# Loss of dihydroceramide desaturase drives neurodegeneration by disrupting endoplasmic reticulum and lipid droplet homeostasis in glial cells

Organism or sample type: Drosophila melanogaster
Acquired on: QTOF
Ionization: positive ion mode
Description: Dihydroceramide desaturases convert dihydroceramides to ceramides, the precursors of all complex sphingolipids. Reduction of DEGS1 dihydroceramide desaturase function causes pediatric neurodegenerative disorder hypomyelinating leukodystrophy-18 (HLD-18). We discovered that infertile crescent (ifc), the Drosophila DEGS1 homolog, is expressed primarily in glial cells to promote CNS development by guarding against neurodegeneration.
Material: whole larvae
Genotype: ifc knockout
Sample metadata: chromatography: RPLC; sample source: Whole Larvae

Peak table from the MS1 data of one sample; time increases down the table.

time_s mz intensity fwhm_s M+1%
950 920.463 1.4e3 7 -
950 1480.035 1.3e3 5 87
951 1231.741 1.7e3 5 74
951 573.392 1.7e3 7 -
951 800.462 1.6e3 6 -
951 584.524 1.6e3 5 43
951 186.222 1.6e3 25 -
951 1210.812 3.1e3 5 82
951 852.476 2.5e3 7 -
951 587.389 2.4e3 5 44
951 1215.767 2.1e3 5 101
951 541.461 1.4e3 4 -
951 938.467 1.3e3 8 55
951 975.856 1.3e3 5 64
952 479.440 7.7e3 6 40
952 545.418 3.3e3 5 50
952 497.421 2.5e3 7 41
952 624.592 2.0e3 9 -
952 123.090 2.0e3 6 -
952 561.393 1.4e3 5 57
952 570.508 1.4e3 5 -
952 131.162 2.4e3 51 -
952 583.434 1.9e3 4 -
952 421.440 1.4e3 5 -
952 563.408 1.3e3 5 -
953 746.472 1.3e3 4 -
954 749.518 1.6e3 4 -
954 769.512 1.5e3 2 -
954 750.520 1.5e3 3 -
954 890.510 9.1e3 3 42
954 850.250 4.7e3 5 86
954 724.489 3.9e3 5 47
954 942.525 2.8e3 4 62
954 936.500 1.5e3 4 52
954 958.498 1.4e3 3 -
954 916.526 1.4e3 2 -
954 906.484 1.4e3 2 74
955 812.495 8.3e3 4 52
955 861.655 4.1e3 11 49
955 952.480 2.5e3 11 42
955 542.443 2.3e3 6 35
955 874.487 2.3e3 11 58
955 855.486 1.9e3 4 -
955 1124.293 1.6e3 3 130
955 884.492 1.6e3 5 -
955 791.609 8.2e3 11 -
955 763.025 2.3e3 9 -
955 1135.286 1.9e3 2 120
955 1178.285 1.4e3 3 -
956 1490.566 3.3e3 6 98
956 816.505 3.1e3 10 60
956 1189.297 2.0e3 9 -
956 853.508 1.9e3 10 -
956 1496.061 1.8e3 7 -
956 931.502 1.7e3 11 -
956 1143.807 4.8e3 8 61
956 1150.291 2.3e3 9 108
956 800.530 2.2e3 14 -
956 1501.055 1.3e3 2 169
957 1472.067 4.4e3 6 85
957 1125.296 1.7e3 6 -
957 1529.572 1.8e3 8 -
957 1503.060 1.7e3 7 -
957 1478.090 1.5e3 6 -
957 1510.077 1.4e3 7 -
958 1494.055 2.8e3 7 110
958 1483.574 2.5e3 7 -
958 1129.299 2.0e3 8 -
958 1521.578 1.7e3 5 -
958 1152.800 1.3e3 8 -
958 1475.084 9.1e3 6 174
958 1109.317 7.5e3 7 143
958 745.049 5.2e3 7 -
958 1154.303 3.3e3 8 -
958 1118.304 2.9e3 6 -
958 785.521 2.3e3 8 93
958 1554.568 1.7e3 7 -
958 1219.783 1.5e3 9 -
958 778.035 1.4e3 10 -
959 751.528 5.4e3 7 78
959 1118.805 1.6e3 7 -
959 184.073 7.2e3 9 -
959 1515.562 2.2e3 7 121
959 1520.074 1.8e3 6 170
959 1494.568 1.7e3 6 78
959 1484.577 1.6e3 6 101
959 1185.288 1.4e3 9 125
960 1489.091 5.1e3 8 -
960 1144.309 4.6e3 8 33
960 1154.804 4.5e3 8 71
960 1117.300 3.1e3 7 125
960 930.498 3.1e3 11 -
960 1151.796 2.9e3 8 75
960 1128.297 1.9e3 8 133
960 1554.065 1.8e3 7 126
960 1143.306 3.5e3 8 -
960 1521.078 2.4e3 7 -
960 385.755 2.0e3 8 -
960 1483.070 1.7e3 7 144
961 852.503 2.3e3 10 -
961 681.577 2.1e3 18 -
961 1150.790 1.9e3 8 -
961 801.532 1.5e3 10 -
961 1515.065 1.3e3 7 -
961 1488.590 2.9e3 8 53
961 819.516 1.9e3 9 73
961 1149.288 1.8e3 9 182
961 1219.285 1.4e3 3 -
961 1129.799 1.3e3 8 -
962 792.611 2.6e3 11 -
962 1188.295 2.1e3 9 -
962 776.589 2.0e3 12 -
962 786.580 1.8e3 11 -
962 813.499 3.0e3 5 -
962 274.274 1.8e3 6 -
962 884.494 1.6e3 4 -
962 122.054 1.6e3 4 -
962 855.488 1.5e3 4 -
962 942.527 1.4e3 3 -
963 649.527 1.7e3 7 -
963 724.489 1.6e3 3 -
963 155.129 1.5e3 2 -
963 138.091 1.5e3 4 -
963 1123.326 1.3e3 3 68
963 575.389 2.8e3 3 -
963 1122.818 2.3e3 10 39
963 123.083 1.5e3 3 -
963 282.279 1.5e3 5 -
963 339.345 1.5e3 5 -
963 1499.087 1.5e3 3 167
963 97.075 1.3e3 5 -
963 88.088 1.3e3 3 -
964 1133.317 5.9e3 4 140
964 586.540 2.6e3 3 35
964 685.623 1.6e3 4 -
964 296.259 1.3e3 2 -
964 485.420 5.9e3 5 36
964 757.054 5.6e3 5 -
964 1512.598 2.0e3 2 84
964 368.425 2.0e3 6 -
964 841.514 1.4e3 4 -
965 1512.096 5.5e3 4 117
965 859.530 4.9e3 6 50
965 917.529 1.7e3 3 -
965 1176.306 1.6e3 2 -
965 881.509 1.3e3 3 -
965 1146.325 8.4e3 4 145
965 854.575 7.6e3 7 52
965 1501.601 1.7e3 2 96
965 879.523 1.6e3 3 -
965 900.501 1.5e3 3 -
965 978.495 1.5e3 2 -
966 1169.322 1.4e3 3 125
966 837.548 9.1e3 7 52
966 1514.610 4.7e3 4 105
966 1525.104 2.9e3 5 154
966 827.546 1.5e3 16 -
967 542.442 2.0e3 6 -
967 1567.593 1.9e3 13 -
967 1578.097 1.4e3 3 116
967 1227.819 1.6e3 4 -
968 1148.339 6.9e3 11 134
968 125.000 2.2e3 11 -
968 1168.321 2.0e3 14 -
968 1547.102 1.9e3 7 -
968 1157.828 1.6e3 9 -
969 1156.324 2.8e3 9 94
969 1569.095 2.0e3 12 -
969 1572.105 1.4e3 8 141
969 1535.604 2.6e3 7 109
969 398.763 2.4e3 13 -
970 1529.122 8.9e3 10 23
970 1527.116 8.6e3 10 201
970 777.544 4.7e3 11 93
970 1541.121 4.1e3 12 -
970 1573.108 2.4e3 10 -
970 1190.317 2.3e3 14 -
970 1569.598 2.1e3 10 97
970 1167.318 1.7e3 13 -
970 1546.601 1.6e3 7 -
970 1573.609 1.5e3 9 -
971 1156.826 4.0e3 8 -
971 1581.101 1.5e3 12 104
971 1182.329 3.3e3 12 150
971 956.515 2.8e3 15 -
971 1194.828 2.0e3 12 -
971 1568.095 1.8e3 12 105
971 1224.814 1.5e3 9 74
972 728.522 9.5e3 6 44
972 1190.819 2.6e3 13 74
972 1193.326 2.6e3 13 157
972 1167.821 2.1e3 12 -
972 812.039 2.0e3 14 -
972 1201.822 1.8e3 9 99
972 1606.097 1.4e3 12 101
972 804.051 1.3e3 8 -
972 664.491 7.7e3 6 38
972 1188.313 1.7e3 8 141
972 1219.806 1.5e3 8 87
973 1607.100 2.0e3 12 -
973 1227.318 1.5e3 7 111
973 1224.317 1.4e3 7 80
973 1194.329 2.7e3 13 -
973 957.517 1.5e3 9 -
973 910.509 1.4e3 8 -
974 658.524 2.8e3 11 46
974 742.537 1.5e3 10 -
974 789.041 2.1e3 6 -
974 900.503 2.0e3 9 85
975 885.545 5.5e3 6 49
975 1202.321 2.1e3 14 -
975 802.606 1.7e3 16 -
975 257.212 1.6e3 6 -
975 1602.600 1.3e3 3 107
975 863.564 8.9e3 7 54
975 842.521 3.0e3 15 60
975 879.524 1.8e3 8 -
975 841.514 1.5e3 8 -
975 1602.097 1.5e3 5 -
975 1222.815 1.4e3 6 145
976 718.538 3.1e3 8 53
976 826.544 2.1e3 16 -
976 887.670 4.8e3 15 -
976 457.462 3.1e3 14 41
976 864.514 2.3e3 11 -
976 1227.819 2.1e3 8 -
976 111.091 1.4e3 7 -
976 881.503 1.3e3 7 71
977 838.511 6.6e3 9 50
977 878.520 2.1e3 16 -
977 865.529 8.4e3 8 49
977 978.496 1.9e3 8 -
977 186.222 1.4e3 10 -
977 176.971 1.4e3 25 -
978 916.525 6.3e3 8 53
978 888.674 2.5e3 15 -
978 93.037 1.9e3 4 -
978 609.593 2.3e3 15 -
978 968.539 1.5e3 8 -
979 1136.797 1.8e3 3 80
979 673.548 1.5e3 7 50
979 1125.301 1.4e3 2 125
979 155.129 1.4e3 9 -
979 1172.336 1.3e3 2 130
980 601.405 3.3e3 4 32
980 1470.049 3.0e3 4 108
980 1492.034 1.5e3 3 82
980 595.388 1.4e3 4 -
980 57.070 1.4e3 6 -
980 104.107 1.3e3 7 -
980 1448.066 6.5e3 5 94
980 545.418 2.3e3 4 40
980 88.087 2.2e3 4 -
980 201.103 1.6e3 7 -
980 577.426 1.4e3 3 -
981 612.556 7.0e3 5 44
981 734.471 6.3e3 6 40
981 793.559 3.2e3 5 110
981 598.541 1.8e3 5 43
981 584.525 1.8e3 5 40
981 802.459 1.4e3 3 -
981 728.462 6.6e3 8 39
981 1423.970 1.5e3 4 80
981 97.075 1.5e3 11 -
981 783.068 1.3e3 7 -
982 540.462 3.0e3 7 -
982 572.471 1.9e3 5 -
982 1401.987 6.2e3 5 87
982 1542.145 4.6e3 6 104
982 1518.049 1.3e3 8 72
983 777.611 6.6e3 8 51
983 864.640 1.4e3 8 -
983 1449.526 1.4e3 4 -
983 752.526 1.4e3 12 -
983 1496.565 2.1e3 5 53
983 569.461 1.8e3 8 -
983 865.565 1.6e3 3 -
984 1478.045 5.5e3 5 95
984 1496.064 6.4e3 7 113
984 744.554 5.0e3 14 52
984 844.643 3.1e3 8 -
984 551.495 2.3e3 7 -
984 1573.125 1.6e3 5 -
984 1500.028 1.4e3 4 103
985 889.663 2.6e3 7 51
985 1572.143 1.9e3 5 -
985 568.457 3.5e3 8 -
985 749.534 3.2e3 4 47
985 828.622 1.4e3 8 -
985 1544.602 1.4e3 6 -
985 1499.070 1.3e3 7 -
985 1530.140 1.3e3 6 83
986 875.648 1.5e3 8 65
986 1519.051 1.3e3 4 -
986 795.576 5.8e3 6 82
986 771.516 3.3e3 6 -
986 826.498 2.1e3 7 47
986 1590.142 2.1e3 5 108
986 1580.148 1.9e3 5 120
986 1151.314 1.6e3 7 133
987 913.686 3.8e3 7 60
987 1198.354 2.7e3 4 128
987 1579.647 2.1e3 4 111
987 1543.603 1.8e3 6 -
987 874.554 7.1e3 5 45
987 832.507 3.1e3 5 49
987 942.542 2.5e3 4 41
988 891.543 4.0e3 4 45
988 864.527 2.3e3 2 68
988 772.522 1.9e3 5 -
988 123.087 1.6e3 4 -
988 1164.817 1.5e3 2 -
988 994.556 1.3e3 4 -
988 794.062 1.3e3 4 -
989 1522.078 3.6e3 3 95
989 1504.059 1.5e3 5 84
989 1428.003 1.5e3 5 96
989 1500.097 6.6e3 5 92
989 1406.020 3.2e3 5 85
990 802.558 2.6e3 7 49
990 669.622 2.4e3 10 -
991 677.582 8.2e3 13 53
991 311.258 5.9e3 7 -
991 1454.520 2.9e3 6 61
991 296.259 2.4e3 23 -
991 537.450 2.4e3 6 42
991 421.440 1.4e3 7 -
992 419.316 4.8e3 26 40
992 789.609 3.0e3 10 -
992 1069.858 1.9e3 11 -
992 109.101 1.4e3 16 -
992 519.441 8.6e3 7 43
992 457.461 2.0e3 8 -
992 1104.746 1.5e3 10 -
993 403.233 2.5e3 39 -
993 229.217 2.2e3 6 -
993 303.253 1.8e3 6 -
993 391.285 1.8e3 26 -
993 95.085 1.7e3 8 -
993 447.347 1.6e3 14 -
993 312.261 1.5e3 6 -
993 578.427 1.3e3 9 -
993 819.648 3.0e3 12 27
993 570.508 2.2e3 7 -
993 97.064 1.8e3 9 -
993 211.205 1.7e3 6 -
993 121.101 1.3e3 14 -
993 1466.514 1.3e3 11 -
994 792.574 6.5e3 7 -
994 810.600 5.3e3 8 -
994 209.191 2.2e3 6 -
994 280.263 2.1e3 23 -
994 1462.081 2.0e3 6 87
994 801.548 1.7e3 8 -
994 123.080 1.6e3 5 -
994 595.389 1.4e3 8 -
994 517.430 1.3e3 12 -
994 668.619 4.7e3 11 -
994 572.471 3.3e3 6 34
994 1465.011 1.5e3 11 162
994 1070.862 1.4e3 9 50
994 812.608 1.4e3 6 -
994 191.180 1.3e3 5 -
995 664.623 7.1e3 16 49
995 540.535 3.8e3 33 40
995 577.423 3.3e3 9 -
995 516.426 3.3e3 15 -
995 598.540 2.7e3 8 -
995 584.525 2.7e3 8 -
995 775.574 2.0e3 6 -
995 488.394 1.7e3 11 -
995 425.364 1.4e3 25 -
996 601.406 3.2e3 7 50
996 811.603 2.8e3 8 -
996 282.279 2.8e3 35 -
996 149.024 1.6e3 24 -
996 593.399 1.4e3 6 -
996 568.457 4.5e3 6 49
997 123.087 1.6e3 15 -
997 678.507 1.3e3 11 55
997 820.583 1.4e3 7 -
998 804.629 6.0e3 13 37
998 829.477 1.3e3 9 -
998 822.456 1.8e3 9 53
998 914.467 1.7e3 15 -
998 806.481 1.4e3 11 -
999 770.562 5.3e3 8 39
999 1476.504 2.1e3 8 201
999 1466.013 2.0e3 11 -
999 800.475 1.6e3 15 60
999 1476.002 3.8e3 12 112
999 776.461 2.5e3 11 65
999 1487.495 1.4e3 6 79
999 735.497 1.4e3 12 -
1000 761.490 7.2e3 14 29
1000 1497.985 1.7e3 7 112
1000 828.474 3.1e3 9 -
1000 625.587 1.3e3 32 -
1000 152.107 1.3e3 34 -
1001 1031.846 3.3e3 5 70
